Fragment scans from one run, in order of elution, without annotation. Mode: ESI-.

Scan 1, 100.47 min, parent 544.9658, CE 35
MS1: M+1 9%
269.2128;0.02
471.3280;0.04
481.1495;0.17
482.1525;1.00
491.4985;0.10
500.3730;0.08
501.3555;0.12
502.4420;0.09
527.4402;0.24

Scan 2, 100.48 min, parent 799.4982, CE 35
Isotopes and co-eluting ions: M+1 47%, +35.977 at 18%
413.4492;0.22
431.3628;0.14
487.4438;0.48
505.4747;0.53
579.5413;0.05
639.5841;0.13
663.6110;0.03
707.5031;0.51
725.5325;1.00
752.6987;0.02
753.5063;0.04
763.2521;0.02
781.5167;0.02

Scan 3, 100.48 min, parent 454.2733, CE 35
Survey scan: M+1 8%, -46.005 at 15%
408.3805;1.00
436.4335;0.05

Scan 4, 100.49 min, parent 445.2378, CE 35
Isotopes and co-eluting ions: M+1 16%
271.1524;0.22
329.2528;0.10
331.2954;0.11
349.3965;0.08
353.3743;0.09
381.1410;1.00
388.3801;0.16
389.3747;0.10
397.3485;0.07
407.4415;0.14
408.3777;0.22
409.2685;0.19
426.7729;0.22
439.4804;0.12

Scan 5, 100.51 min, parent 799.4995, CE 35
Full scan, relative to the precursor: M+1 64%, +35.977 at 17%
413.4046;0.11
431.4027;0.08
487.4615;0.15
505.3891;0.19
639.5687;0.12
706.9893;0.04
707.6147;0.60
725.6147;1.00
753.3880;0.02
755.5230;0.02

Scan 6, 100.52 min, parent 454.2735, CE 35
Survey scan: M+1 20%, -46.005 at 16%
272.2552;0.03
391.4415;0.06
392.6930;0.02
408.3022;1.00
410.1530;0.02
435.7571;0.12

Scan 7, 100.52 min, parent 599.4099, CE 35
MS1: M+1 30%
265.2923;0.03
327.3086;0.10
385.3811;0.04
439.3524;0.06
497.4913;0.06
507.6111;0.03
523.3452;0.10
539.3199;0.06
541.5709;0.03
545.4059;0.04
553.4459;0.03
563.4480;0.64
581.5258;1.00
583.2648;0.03

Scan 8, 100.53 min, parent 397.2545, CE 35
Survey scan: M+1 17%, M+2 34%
199.1441;0.13
293.3669;0.07
295.2311;0.10
313.0804;0.17
321.2105;0.09
325.3583;0.41
339.1948;0.29
343.2606;0.65
352.7431;0.17
353.4223;1.00
355.2193;0.12
361.2679;0.30
377.4220;0.28
379.3983;0.92

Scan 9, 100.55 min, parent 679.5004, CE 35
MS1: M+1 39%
248.9471;0.04
271.2975;1.00
349.3797;0.05
507.4760;0.06
604.8512;0.12
605.8394;0.06
619.7230;0.08
625.5052;0.06
633.4003;0.11
635.3738;0.73
643.5831;0.06
647.2165;0.07
661.2277;0.13
661.8643;0.12

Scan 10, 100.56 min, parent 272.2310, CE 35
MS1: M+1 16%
225.2310;0.88
226.2259;1.00
253.2579;0.04
254.2181;0.04

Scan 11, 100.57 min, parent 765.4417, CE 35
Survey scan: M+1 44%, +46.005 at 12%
719.4055;1.00
721.2374;0.03
729.4928;0.04
747.2848;0.05

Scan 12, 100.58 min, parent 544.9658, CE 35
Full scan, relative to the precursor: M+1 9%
481.0634;1.00

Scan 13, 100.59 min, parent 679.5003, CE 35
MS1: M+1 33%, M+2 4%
271.2762;1.00
429.1812;0.03
574.8056;0.03
585.4716;0.03
605.8499;0.04
617.1097;0.04
619.5803;0.05
623.6931;0.05
633.3476;0.06
635.2697;0.34
643.5767;0.07
647.3270;0.04
660.6859;0.04
661.5853;0.19

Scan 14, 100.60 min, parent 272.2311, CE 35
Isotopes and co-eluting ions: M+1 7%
225.2334;1.00
226.2212;0.51
253.2303;0.03

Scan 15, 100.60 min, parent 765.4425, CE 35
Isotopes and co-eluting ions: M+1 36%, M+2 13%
719.3050;1.00
746.8777;0.04

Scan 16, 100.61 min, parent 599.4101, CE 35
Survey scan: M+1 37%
285.2303;0.03
327.3796;0.08
329.3115;0.03
419.4803;0.05
439.3551;0.04
507.2848;0.04
523.3387;0.07
537.6392;0.05
541.4142;0.06
545.6801;0.04
555.1339;0.05
563.5074;0.61
581.5194;1.00
583.3046;0.03

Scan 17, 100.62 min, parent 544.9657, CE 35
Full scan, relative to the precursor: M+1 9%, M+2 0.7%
481.1068;1.00

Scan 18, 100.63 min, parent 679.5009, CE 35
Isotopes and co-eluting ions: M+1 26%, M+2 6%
270.7872;0.14
277.0886;0.10
443.2037;0.15
605.6150;0.17
617.1478;0.19
617.9378;0.10
619.8702;0.07
625.6599;0.08
633.3947;0.16
635.4067;1.00
643.4705;0.17
647.3904;0.12
660.5499;0.10
661.5295;0.17

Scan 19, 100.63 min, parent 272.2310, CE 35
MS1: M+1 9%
225.2620;1.00
226.2008;0.65
253.1948;0.03
254.1988;0.02

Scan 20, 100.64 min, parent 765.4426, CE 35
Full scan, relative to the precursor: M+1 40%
719.3276;1.00
729.5323;0.04
748.0074;0.03

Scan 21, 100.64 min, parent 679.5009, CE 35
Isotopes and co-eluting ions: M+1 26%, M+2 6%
225.2465;0.16
271.3369;1.00
338.1393;0.20
524.4594;0.13
532.0334;0.14
606.3500;0.22
635.6111;0.28
636.2463;1.00
636.8768;0.24
637.5272;0.29
644.3219;0.31
659.0202;0.29
661.6018;0.21
662.6358;0.64

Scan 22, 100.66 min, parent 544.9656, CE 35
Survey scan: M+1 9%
481.0530;1.00

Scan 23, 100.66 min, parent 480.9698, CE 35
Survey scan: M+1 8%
169.0486;0.45
219.0534;0.33
231.1014;0.06
269.0955;0.02
281.0252;1.00
331.1135;0.75
419.4311;0.03
434.4080;0.10
435.5012;0.04
436.4568;0.04
449.4095;0.04
462.2952;0.03
463.3831;0.08

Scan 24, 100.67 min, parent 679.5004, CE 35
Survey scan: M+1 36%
271.1705;1.00
338.2700;0.15
341.1945;0.15
349.8154;0.14
407.4308;0.12
486.1637;0.11
563.1896;0.10
618.8785;0.11
620.2398;0.19
635.6808;0.22
636.4265;0.56
644.2316;0.26
661.6716;0.25
662.5045;0.27

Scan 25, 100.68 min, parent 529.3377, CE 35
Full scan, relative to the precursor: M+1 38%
290.9423;0.06
327.1011;0.03
343.2269;0.03
416.3510;0.03
443.2502;0.04
446.4558;0.05
461.2753;0.02
483.8714;0.04
485.3189;0.09
493.5554;0.05
501.5955;0.05
511.4357;1.00
512.3497;0.16
513.6122;0.03

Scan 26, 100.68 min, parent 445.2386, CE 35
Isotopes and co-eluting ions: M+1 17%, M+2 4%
271.3229;0.33
288.9807;0.08
371.2221;0.10
381.0666;1.00
399.3928;0.12
401.2901;0.48
407.3838;0.14
409.3870;0.19
417.4520;0.10
427.2155;0.99
428.2297;0.08
429.9904;0.07
438.0328;0.09
439.4090;0.21

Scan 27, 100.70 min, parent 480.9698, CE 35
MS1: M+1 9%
168.9823;0.48
219.0031;0.29
231.0230;0.04
281.0088;1.00
282.1260;0.03
331.1062;0.73
331.9177;0.03
434.4686;0.21
437.3115;0.02
449.3900;0.04
463.4611;0.08

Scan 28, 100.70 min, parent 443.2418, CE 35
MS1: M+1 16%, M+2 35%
311.3455;0.12
311.9854;0.10
353.0889;0.28
369.3449;0.12
381.3746;0.18
387.3227;1.00
389.3743;0.16
397.2389;0.28
398.2318;0.14
399.3876;0.68
407.4055;0.45
424.3670;0.30
425.4088;0.74
437.3752;0.13

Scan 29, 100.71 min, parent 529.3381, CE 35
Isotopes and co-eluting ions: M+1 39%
259.1357;0.04
277.2562;0.03
355.3624;0.04
443.2454;0.04
475.1854;0.04
479.2562;0.02
483.5257;0.08
485.2100;0.07
487.2138;0.03
493.4496;0.06
494.3180;0.09
501.1552;0.07
511.2900;1.00
512.4417;0.10

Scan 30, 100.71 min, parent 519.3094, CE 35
265.1147;0.14
266.1778;0.02
463.3702;0.04
475.3795;0.34
476.4123;0.13
477.4240;0.03
500.1531;0.03
501.4232;1.00
502.4876;0.32
503.3933;0.36
504.4387;0.14

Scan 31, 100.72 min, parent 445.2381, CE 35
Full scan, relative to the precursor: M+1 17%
226.2611;0.10
377.2839;0.10
381.1561;1.00
382.7093;0.15
388.4416;0.40
389.4680;0.21
390.7178;0.13
391.4015;0.12
400.4009;0.43
401.3898;0.62
407.4169;0.17
408.8165;0.22
426.7627;0.40
427.4370;0.66

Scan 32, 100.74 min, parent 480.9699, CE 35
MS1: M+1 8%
168.9599;0.33
219.0578;0.20
231.0853;0.05
281.0406;1.00
282.1072;0.08
331.1057;0.53
418.7291;0.04
419.7111;0.03
434.4753;0.08
435.4918;0.10
445.1727;0.02
449.3995;0.12
462.2072;0.04
463.3350;0.11

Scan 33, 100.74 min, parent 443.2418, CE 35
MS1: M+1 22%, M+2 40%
295.2528;0.13
353.2889;0.23
354.9431;0.13
362.3987;0.35
381.4682;0.13
382.3412;0.12
387.4008;1.00
388.7761;0.48
389.6606;0.40
398.3376;0.13
399.3734;0.34
407.4054;0.34
424.4274;0.57
425.4347;0.69

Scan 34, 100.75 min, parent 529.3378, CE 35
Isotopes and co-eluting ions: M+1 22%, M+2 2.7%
198.8562;0.04
231.2699;0.06
273.8482;0.03
283.0380;0.03
367.0850;0.05
407.4610;0.04
415.4833;0.06
469.6946;0.08
470.2950;0.04
475.5514;0.06
485.4303;0.07
494.3510;0.07
511.2704;1.00
512.2906;0.14

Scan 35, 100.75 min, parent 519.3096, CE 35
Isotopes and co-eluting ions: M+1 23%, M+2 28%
265.1758;0.15
463.4382;0.03
465.4846;0.03
475.3923;0.31
476.4340;0.13
477.5774;0.02
501.4183;1.00
502.4850;0.36
503.4942;0.37
504.5485;0.15

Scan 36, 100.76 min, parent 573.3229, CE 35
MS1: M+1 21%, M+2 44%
519.5564;1.00
527.3887;0.02
529.2800;0.05
555.2365;0.09

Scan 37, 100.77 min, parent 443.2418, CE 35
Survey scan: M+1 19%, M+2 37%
287.3572;0.12
293.1291;0.10
297.2144;0.11
301.2262;0.09
353.3138;0.43
383.4063;0.11
385.1707;0.16
387.4092;1.00
388.4380;0.26
399.2330;0.44
407.4211;0.48
411.3877;0.13
415.4355;0.22
425.4749;0.66

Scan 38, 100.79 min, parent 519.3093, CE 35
265.0859;0.15
266.0936;0.03
475.4196;0.36
476.4632;0.15
477.5266;0.02
501.4374;1.00
503.4845;0.46
504.4914;0.20

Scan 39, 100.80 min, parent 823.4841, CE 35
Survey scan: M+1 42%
243.1772;0.33
262.0880;0.10
277.2262;0.09
514.2648;0.15
725.6983;0.10
759.1900;0.09
771.4388;0.10
776.9183;0.53
777.7866;0.18
779.6119;0.23
786.7147;1.00
787.6989;0.44
804.6623;0.31
805.5682;0.59

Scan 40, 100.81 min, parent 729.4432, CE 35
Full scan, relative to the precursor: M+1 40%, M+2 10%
682.6207;0.05
683.3902;0.21
685.5322;1.00
711.4999;0.08

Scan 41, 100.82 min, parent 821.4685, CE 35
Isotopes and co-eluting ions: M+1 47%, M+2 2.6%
243.1432;0.28
253.2066;0.12
261.1452;0.27
279.1373;0.18
497.4371;0.13
513.1068;0.64
585.6206;0.11
757.5475;0.16
774.7812;0.56
775.4898;1.00
776.7888;0.11
802.6941;0.40
803.7328;0.24
804.6376;0.10

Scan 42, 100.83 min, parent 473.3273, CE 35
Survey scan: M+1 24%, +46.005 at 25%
411.4346;0.04
429.4627;1.00

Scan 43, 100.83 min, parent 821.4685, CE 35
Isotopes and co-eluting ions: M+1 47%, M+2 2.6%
278.3145;0.19
279.1828;0.15
513.9147;0.14
545.4583;0.13
723.8258;0.25
735.3356;0.15
776.4459;1.00
777.3173;0.81
779.4551;0.22
786.6957;0.42
787.7407;0.54
804.6644;0.42
805.4387;0.30
806.0621;0.13

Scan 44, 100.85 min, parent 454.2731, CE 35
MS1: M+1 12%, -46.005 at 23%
408.2624;1.00
436.0017;0.08

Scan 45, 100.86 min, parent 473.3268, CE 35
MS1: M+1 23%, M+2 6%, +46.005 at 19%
411.4891;0.04
429.4322;1.00

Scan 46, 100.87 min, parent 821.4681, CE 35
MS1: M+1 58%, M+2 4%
243.0121;0.21
261.1612;0.38
279.3301;0.13
413.2906;0.14
497.3120;0.19
513.1772;0.60
539.5208;0.14
774.4525;0.20
775.3874;1.00
776.5397;0.26
777.5140;0.24
789.7974;0.14
802.9462;0.35
803.6734;0.55

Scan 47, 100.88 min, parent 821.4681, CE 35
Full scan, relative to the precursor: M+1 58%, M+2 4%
285.0693;0.10
527.4731;0.10
555.2902;0.11
633.3069;0.09
733.5888;0.13
745.2718;0.11
759.3882;0.11
777.3723;0.93
779.5351;0.08
786.6263;1.00
787.4843;0.37
789.4495;0.14
804.5070;0.28
805.4183;0.34

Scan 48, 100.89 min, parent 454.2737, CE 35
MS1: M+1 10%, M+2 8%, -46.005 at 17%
408.4303;1.00
435.4517;0.03
436.3287;0.06

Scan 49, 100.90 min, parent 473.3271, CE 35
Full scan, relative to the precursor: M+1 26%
411.3876;0.04
429.4215;1.00

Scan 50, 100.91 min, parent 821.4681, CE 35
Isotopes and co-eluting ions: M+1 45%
277.2328;0.84
513.0706;0.31
537.3557;0.27
723.5919;0.20
732.2838;0.23
745.4965;0.15
746.8268;0.38
757.3931;0.26
761.0153;0.27
774.5403;0.47
775.5588;0.35
784.7361;0.21
802.7744;1.00
803.6341;0.47

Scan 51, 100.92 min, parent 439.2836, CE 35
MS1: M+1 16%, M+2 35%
195.0756;0.05
197.1571;0.07
227.1988;0.05
293.0376;0.06
331.2968;0.08
367.3987;0.08
375.4070;0.12
377.4506;0.18
379.3566;0.17
393.4796;0.08
395.4513;0.21
410.6817;0.10
420.7949;0.25
421.4065;1.00

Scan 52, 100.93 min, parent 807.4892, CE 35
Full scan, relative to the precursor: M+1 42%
275.3443;0.05
389.1530;0.03
476.0648;0.02
479.3470;0.03
511.1813;0.03
715.5843;0.04
718.7143;0.03
742.6158;0.02
758.4241;0.04
760.4881;1.00
761.4951;0.60
785.5381;0.03
788.5521;0.08
789.5189;0.07

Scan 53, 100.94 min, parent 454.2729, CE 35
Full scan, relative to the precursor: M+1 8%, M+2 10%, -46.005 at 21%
408.3361;1.00
435.4502;0.07
436.3897;0.03

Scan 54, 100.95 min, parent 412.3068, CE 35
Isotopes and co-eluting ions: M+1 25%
127.9735;0.33
349.4124;0.02
368.4018;0.70
394.3753;1.00

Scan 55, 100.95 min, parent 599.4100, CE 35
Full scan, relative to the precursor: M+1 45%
375.6633;0.02
401.3523;0.02
417.4827;0.03
419.4562;0.06
439.4597;0.05
479.5769;0.02
523.4778;0.05
539.4802;0.05
541.5037;0.05
545.4697;0.05
553.3994;0.05
563.5121;0.54
580.7951;0.04
581.5363;1.00

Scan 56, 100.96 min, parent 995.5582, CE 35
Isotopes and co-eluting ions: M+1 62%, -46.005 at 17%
597.8252;0.03
869.7733;0.03
931.0704;1.00
949.6593;0.04
950.9594;0.08
977.6870;0.04

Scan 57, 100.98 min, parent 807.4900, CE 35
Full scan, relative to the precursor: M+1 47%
461.3889;0.09
478.3746;0.09
484.1761;0.05
485.4095;0.07
512.6843;0.08
563.7407;0.08
745.6588;0.09
747.7382;0.12
761.4580;1.00
762.1958;0.24
762.8774;0.23
764.5869;0.07
789.7064;0.18
790.8678;0.13

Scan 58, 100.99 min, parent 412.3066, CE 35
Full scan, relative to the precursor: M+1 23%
127.9488;0.35
367.0533;0.02
393.4159;0.05
394.4083;1.00

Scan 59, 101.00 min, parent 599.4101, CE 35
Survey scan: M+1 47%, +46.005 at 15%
327.3097;0.17
439.3725;0.04
481.3232;0.05
529.3133;0.04
535.6129;0.03
539.4044;0.03
541.4828;0.03
545.3311;0.11
557.3419;0.05
563.3818;0.80
581.4389;1.00
582.2230;0.03
583.5098;0.08
597.1740;0.03

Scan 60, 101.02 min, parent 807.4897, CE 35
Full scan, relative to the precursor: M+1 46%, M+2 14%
475.8794;0.04
485.1724;0.02
554.0162;0.02
718.3472;0.03
744.8892;0.03
760.3989;1.00
761.3322;0.50
762.0568;0.03
779.2758;0.04
788.7734;0.07
789.8237;0.06

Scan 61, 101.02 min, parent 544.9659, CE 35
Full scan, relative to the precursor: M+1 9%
269.1122;0.03
481.0421;1.00
499.4203;0.03
500.2971;0.05

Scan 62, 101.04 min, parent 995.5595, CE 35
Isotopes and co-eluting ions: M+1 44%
718.0729;0.05
733.5948;0.03
827.4417;0.02
876.7249;0.02
931.0302;1.00
935.8756;0.04
951.0961;0.05
976.6095;0.05
977.4194;0.07

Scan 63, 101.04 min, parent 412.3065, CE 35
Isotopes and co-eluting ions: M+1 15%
127.9795;0.22
283.3220;1.00
340.3884;0.04
368.3971;0.36
394.4118;0.60

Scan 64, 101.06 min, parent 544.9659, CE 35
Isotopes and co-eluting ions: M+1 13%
269.0401;0.03
481.0675;1.00
498.2102;0.02
499.3416;0.05
500.3441;0.12
501.4139;0.03
526.5729;0.06
527.5690;0.02

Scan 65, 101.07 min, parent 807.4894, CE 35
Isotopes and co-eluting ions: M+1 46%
554.3995;0.08
590.4406;0.07
636.4027;0.07
657.3277;0.05
659.4566;0.07
704.6298;0.19
732.6463;0.06
744.1746;0.06
761.3976;1.00
762.4587;0.55
763.5422;0.08
780.2511;0.07
789.6368;0.42
790.6064;0.13

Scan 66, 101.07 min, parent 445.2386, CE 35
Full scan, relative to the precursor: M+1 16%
371.3662;0.14
374.3870;0.13
381.1116;1.00
388.4030;0.50
389.2451;0.43
399.1244;0.15
400.8077;0.45
408.2471;0.41
409.1424;0.35
417.2993;0.23
426.3479;0.21
427.3620;0.58
429.3064;0.15
439.3589;0.15

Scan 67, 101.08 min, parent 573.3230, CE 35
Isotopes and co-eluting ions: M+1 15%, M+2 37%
519.4764;1.00
529.4865;0.04
555.5905;0.06

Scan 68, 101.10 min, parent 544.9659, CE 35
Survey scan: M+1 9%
215.2471;0.03
269.1846;0.13
307.0985;0.03
367.2111;0.02
481.1614;1.00
485.2759;0.04
491.3914;0.05
499.1929;0.13
500.3828;0.23
501.4745;0.10
508.4378;0.02
526.3209;0.05
527.6097;0.12

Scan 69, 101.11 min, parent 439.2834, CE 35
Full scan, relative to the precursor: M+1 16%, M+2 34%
291.2869;0.09
302.7706;0.06
309.0565;0.07
325.3665;0.05
355.1654;0.06
365.0533;0.05
377.2919;0.27
379.3707;0.20
384.9067;0.12
395.2869;0.49
409.1504;0.07
411.3748;0.09
420.4532;0.07
421.4247;1.00

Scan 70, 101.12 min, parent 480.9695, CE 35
168.9702;0.30
219.0023;0.27
281.0490;1.00
331.1438;0.67
419.6538;0.32
423.4632;0.08
434.4406;0.62
435.5194;0.25
436.3387;0.09
437.4518;0.18
449.4090;0.34
462.3836;0.31
463.5025;0.69
465.6754;0.07

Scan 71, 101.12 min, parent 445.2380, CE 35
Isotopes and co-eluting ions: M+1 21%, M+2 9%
355.1631;0.16
381.0531;1.00
382.9747;0.08
387.4743;0.07
388.3932;0.20
389.4069;0.26
391.4447;0.08
400.4265;0.16
401.3808;0.21
408.4851;0.08
409.3236;0.26
417.3304;0.08
427.1949;0.35
439.3754;0.14

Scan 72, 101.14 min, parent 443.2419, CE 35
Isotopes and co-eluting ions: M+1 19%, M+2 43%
313.2108;0.09
326.9739;0.14
335.3151;0.13
338.9130;0.12
353.3904;0.08
371.2622;0.11
385.3233;0.08
387.3663;1.00
396.4844;0.08
398.4869;0.16
399.3418;0.45
407.4401;0.63
425.4705;0.38
437.4612;0.09

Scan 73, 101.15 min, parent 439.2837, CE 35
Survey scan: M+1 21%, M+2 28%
251.3065;0.03
309.2844;0.03
319.3625;0.03
335.3293;0.03
339.7729;0.03
363.3878;0.04
381.3623;0.04
393.3708;0.10
395.3593;0.51
401.0075;0.04
402.7800;0.04
421.2958;1.00
421.9340;0.06
433.4674;0.07

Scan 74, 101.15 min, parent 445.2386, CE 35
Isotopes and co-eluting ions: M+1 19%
374.3645;0.26
381.1217;1.00
388.2173;0.33
389.3114;0.49
391.3932;0.13
401.3735;0.65
407.3819;0.18
409.3673;0.32
413.4595;0.30
417.3066;0.13
426.3651;0.30
427.3722;0.55
429.3581;0.19
430.3947;0.18

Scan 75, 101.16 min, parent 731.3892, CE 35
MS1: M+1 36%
687.5059;1.00
713.5079;0.02

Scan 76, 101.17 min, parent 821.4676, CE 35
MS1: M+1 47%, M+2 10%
261.2618;0.03
277.3293;0.05
445.1932;0.03
543.6896;0.04
545.4840;0.02
582.3785;0.03
677.4617;0.10
678.4096;0.03
715.6850;0.02
774.7858;0.05
775.3947;0.94
776.4066;1.00
786.4226;0.11
803.9601;0.09

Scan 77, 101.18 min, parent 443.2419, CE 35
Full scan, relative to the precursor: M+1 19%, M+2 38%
179.1692;0.08
221.0486;0.11
337.1931;0.11
341.3109;0.09
363.2154;0.16
380.0301;0.11
383.2128;0.09
387.4231;1.00
389.3582;0.29
397.1118;0.08
399.4445;0.49
406.9027;0.11
424.4435;0.28
425.3969;0.46

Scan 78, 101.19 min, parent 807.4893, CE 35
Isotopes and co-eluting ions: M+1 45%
339.2371;0.20
410.1700;0.28
479.5277;0.29
638.4754;0.17
705.0607;0.32
725.1198;0.40
749.4199;0.34
757.4612;0.18
762.6087;0.95
763.5692;0.48
773.9376;0.28
777.7044;0.44
790.5945;0.75
791.7186;1.00

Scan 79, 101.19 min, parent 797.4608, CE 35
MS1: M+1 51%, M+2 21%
249.2122;0.13
253.1988;0.09
275.2590;0.21
278.2036;0.06
293.2914;0.14
457.4467;0.05
511.4023;0.08
690.9623;0.06
737.4826;0.05
750.5574;1.00
751.5029;0.47
753.4899;0.06
778.7181;0.23
779.6165;0.20

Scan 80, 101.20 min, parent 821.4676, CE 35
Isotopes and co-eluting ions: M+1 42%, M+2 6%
307.2476;0.04
401.2305;0.04
445.4830;0.04
491.3254;0.06
582.2547;0.06
677.4791;0.04
678.4818;0.05
762.8914;0.05
775.4160;0.68
776.4113;1.00
786.6002;0.11
803.7801;0.12
804.5347;0.31
805.5332;0.04

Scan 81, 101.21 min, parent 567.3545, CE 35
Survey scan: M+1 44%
453.3118;0.09
465.7668;0.10
479.7079;0.06
504.8282;0.07
505.4912;0.06
507.2813;0.38
509.5784;0.15
521.3133;0.07
523.5605;0.34
531.9103;0.12
536.4102;0.07
549.5489;1.00
550.7361;0.13
551.6174;0.17

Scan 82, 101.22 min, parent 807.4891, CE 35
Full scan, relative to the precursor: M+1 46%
478.2806;0.34
529.4539;0.82
549.6710;0.21
553.6004;0.30
584.6939;0.23
705.5122;0.26
725.1774;0.34
745.0457;0.45
761.9413;0.45
763.1099;0.94
775.5089;0.33
781.8412;0.42
791.2091;1.00
792.0380;0.33

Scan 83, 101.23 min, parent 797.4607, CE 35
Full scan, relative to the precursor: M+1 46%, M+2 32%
249.2555;0.21
275.3357;0.16
293.2965;0.08
466.1116;0.09
511.2422;0.12
529.3394;0.10
581.4885;0.05
713.5237;0.05
750.4999;1.00
751.5700;0.51
753.3688;0.10
761.3422;0.12
778.7656;0.18
779.6923;0.12

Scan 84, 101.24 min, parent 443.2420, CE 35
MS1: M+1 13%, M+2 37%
195.0962;0.10
255.1780;0.05
334.9202;0.04
353.2444;0.06
357.3470;0.07
381.4613;0.12
387.4579;1.00
389.2590;0.19
399.3062;0.35
407.3545;0.20
415.6568;0.15
424.3854;0.06
425.3086;0.31
428.2791;0.05

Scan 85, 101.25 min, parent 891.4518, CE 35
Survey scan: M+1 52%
579.2265;0.28
608.1536;0.32
611.6370;0.26
637.3832;0.28
638.4064;0.27
744.4885;1.00
745.6121;0.65
844.6989;0.60
845.6235;0.38
847.2877;0.26
873.7256;0.36
874.5893;0.41
875.4535;0.52
876.9868;0.26

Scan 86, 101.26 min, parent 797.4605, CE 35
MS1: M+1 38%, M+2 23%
249.1939;0.16
275.2402;0.14
293.1451;0.20
413.4991;0.04
484.9149;0.11
511.2002;0.05
589.8184;0.04
739.4895;0.06
750.4053;1.00
751.5145;0.55
760.4010;0.07
761.2843;0.06
778.8497;0.06
779.7601;0.07

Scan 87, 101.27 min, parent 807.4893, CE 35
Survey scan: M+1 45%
358.8692;0.20
393.3851;0.19
478.3007;0.27
479.1192;0.31
497.3326;0.28
687.1918;0.32
705.1494;0.17
732.6713;0.18
762.8040;0.62
763.6255;0.57
764.6708;0.20
765.5946;0.22
791.1199;1.00
791.7388;0.15

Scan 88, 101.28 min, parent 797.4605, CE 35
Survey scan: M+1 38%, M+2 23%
249.2529;0.93
253.2876;0.21
275.3192;0.29
276.0953;0.14
293.2747;0.24
485.0424;0.31
717.5124;0.16
743.6025;0.21
751.7888;1.00
752.5964;0.23
761.4984;0.15
763.2263;0.15
779.7467;0.30
780.5660;0.26

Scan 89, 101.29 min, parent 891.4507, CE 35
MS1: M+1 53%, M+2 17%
325.3683;0.34
598.7021;0.37
637.2410;0.76
641.2151;0.29
743.9354;0.36
744.7758;0.59
745.7182;0.66
746.3898;0.38
818.0098;0.31
847.3630;0.28
848.1004;0.69
872.9357;0.49
873.6135;0.90
875.8448;1.00

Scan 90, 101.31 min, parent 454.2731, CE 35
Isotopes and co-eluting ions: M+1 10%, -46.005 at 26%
408.3595;1.00
436.1841;0.03

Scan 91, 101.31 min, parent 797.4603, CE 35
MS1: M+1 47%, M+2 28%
249.2240;0.08
275.2610;0.14
277.2942;0.09
293.3346;0.13
294.3384;0.10
315.2472;0.06
413.4606;0.08
511.2065;0.13
667.2875;0.06
721.8777;0.07
737.2202;0.07
752.5577;1.00
762.1964;0.06
780.2227;0.28

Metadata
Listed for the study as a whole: Petroselinum crispum, blank sample
Instrument: LTQ-FT (Thermo Fisher Scientific)
This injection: cultivar: Paramount; tissue: shoot; organism: Petroselinum crispum; treatment: cultivation shelf grown, 15N labeled
Data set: LC-MS analysis of parsley
Accession: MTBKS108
